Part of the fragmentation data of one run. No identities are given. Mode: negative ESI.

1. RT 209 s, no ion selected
[241.000,100]

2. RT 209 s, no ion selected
[288.290,100]

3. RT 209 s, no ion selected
[241.200,100]

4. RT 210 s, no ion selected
[241.000,100]

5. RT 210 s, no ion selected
[288.290,100]

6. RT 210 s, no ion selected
[241.200,100]

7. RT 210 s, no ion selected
[241.000,100]

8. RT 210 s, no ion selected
[288.290,100]

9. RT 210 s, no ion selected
[241.200,100]

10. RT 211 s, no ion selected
[241.000,100]

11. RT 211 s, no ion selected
[288.290,100]

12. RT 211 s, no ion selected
[241.200,100]

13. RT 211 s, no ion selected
[241.000,100]

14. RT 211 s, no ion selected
[288.290,100]

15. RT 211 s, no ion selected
[241.200,100]

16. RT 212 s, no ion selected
[241.000,100]

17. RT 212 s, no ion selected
[288.290,100]

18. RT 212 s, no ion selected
[241.200,100]

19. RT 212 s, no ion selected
[241.000,100]

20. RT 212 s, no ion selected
[288.290,100]

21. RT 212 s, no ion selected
[241.200,100]

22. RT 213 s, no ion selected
[241.000,100]

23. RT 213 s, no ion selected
[288.290,100]

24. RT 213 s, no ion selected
[241.200,100]

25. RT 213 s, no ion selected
[241.000,100]

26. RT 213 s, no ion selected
[288.290,100]

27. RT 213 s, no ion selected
[241.200,100]

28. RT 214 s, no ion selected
[241.000,100]

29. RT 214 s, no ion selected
[288.290,100]

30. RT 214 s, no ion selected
[241.200,100]

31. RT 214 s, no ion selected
[241.000,100]

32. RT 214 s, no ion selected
[288.290,100]

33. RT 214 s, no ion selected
[241.200,100]

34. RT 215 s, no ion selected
[241.000,100]

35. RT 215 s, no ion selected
[288.290,100]

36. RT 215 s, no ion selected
[241.200,100]

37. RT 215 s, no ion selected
[241.000,100]

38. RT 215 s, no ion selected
[288.290,100]

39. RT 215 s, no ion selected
[241.200,100]

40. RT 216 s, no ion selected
[241.000,100]

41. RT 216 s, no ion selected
[288.290,100]

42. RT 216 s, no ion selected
[241.200,100]

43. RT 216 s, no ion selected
[241.000,100]

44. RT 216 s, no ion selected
[288.290,100]

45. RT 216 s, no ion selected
[241.200,100]

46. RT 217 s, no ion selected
[241.000,100]

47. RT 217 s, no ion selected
[288.290,100]

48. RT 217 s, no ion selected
[241.200,100]

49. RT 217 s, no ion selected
[241.000,100]

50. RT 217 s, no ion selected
[288.290,100]

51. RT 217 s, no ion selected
[241.200,100]

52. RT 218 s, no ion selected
[241.000,100]

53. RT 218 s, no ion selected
[288.290,100]

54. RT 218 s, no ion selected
[241.200,100]

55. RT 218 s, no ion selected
[241.000,100]

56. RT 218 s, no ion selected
[288.290,100]

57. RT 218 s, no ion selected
[241.200,100]

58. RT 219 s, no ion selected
[241.000,100]

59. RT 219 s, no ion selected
[288.290,100]

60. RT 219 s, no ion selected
[241.200,100]

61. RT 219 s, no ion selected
[241.000,100]

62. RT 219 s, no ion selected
[288.290,100]

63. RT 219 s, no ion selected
[241.200,100]

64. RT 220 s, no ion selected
[241.000,100]

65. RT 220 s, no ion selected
[288.290,100]

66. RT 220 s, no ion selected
[241.200,100]

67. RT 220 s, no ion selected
[241.000,100]

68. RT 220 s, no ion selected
[288.290,100]

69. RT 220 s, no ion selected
[241.200,100]

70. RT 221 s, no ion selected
[241.000,100]

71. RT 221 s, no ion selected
[288.290,100]

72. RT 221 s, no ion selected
[241.200,100]

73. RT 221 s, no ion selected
[241.000,100]

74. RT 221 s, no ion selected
[288.290,100]

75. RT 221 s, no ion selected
[241.200,100]

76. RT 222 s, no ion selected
[241.000,100]

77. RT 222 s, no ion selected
[288.290,100]

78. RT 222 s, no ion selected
[241.200,100]

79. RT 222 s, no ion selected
[241.000,100]

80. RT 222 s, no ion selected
[288.290,100]

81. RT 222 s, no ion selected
[241.200,100]

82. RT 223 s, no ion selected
[241.000,100]

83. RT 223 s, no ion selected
[288.290,100]

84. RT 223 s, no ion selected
[241.200,100]

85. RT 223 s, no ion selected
[241.000,100]

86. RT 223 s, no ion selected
[288.290,100]

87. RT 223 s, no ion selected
[241.200,100]

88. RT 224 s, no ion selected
[241.000,100]

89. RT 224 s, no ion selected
[288.290,100]

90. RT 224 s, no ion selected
[241.200,100]

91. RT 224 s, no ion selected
[241.000,100]

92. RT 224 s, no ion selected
[288.290,100]

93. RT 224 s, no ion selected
[241.200,100]

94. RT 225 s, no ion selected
[241.000,100]

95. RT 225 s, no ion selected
[288.290,100]

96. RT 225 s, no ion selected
[241.200,100]

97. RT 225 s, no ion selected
[241.000,100]

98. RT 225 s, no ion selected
[288.290,100]

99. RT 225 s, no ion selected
[241.200,100]

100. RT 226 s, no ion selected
[241.000,100]

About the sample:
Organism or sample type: Mus musculus
MS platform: Agilent 6460 QQQ
Run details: fraction: input; treatment: MED1 low-complexity domain with 150 nM RNA; extract: no heat step; material: liver metabolite extract with MED1 condensates; method: standard dilution 1 in 20; metabolite timing: added before incubation
Data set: Biomolecular condensates create phospholipid-enriched microenvironments (Part 6)
Repository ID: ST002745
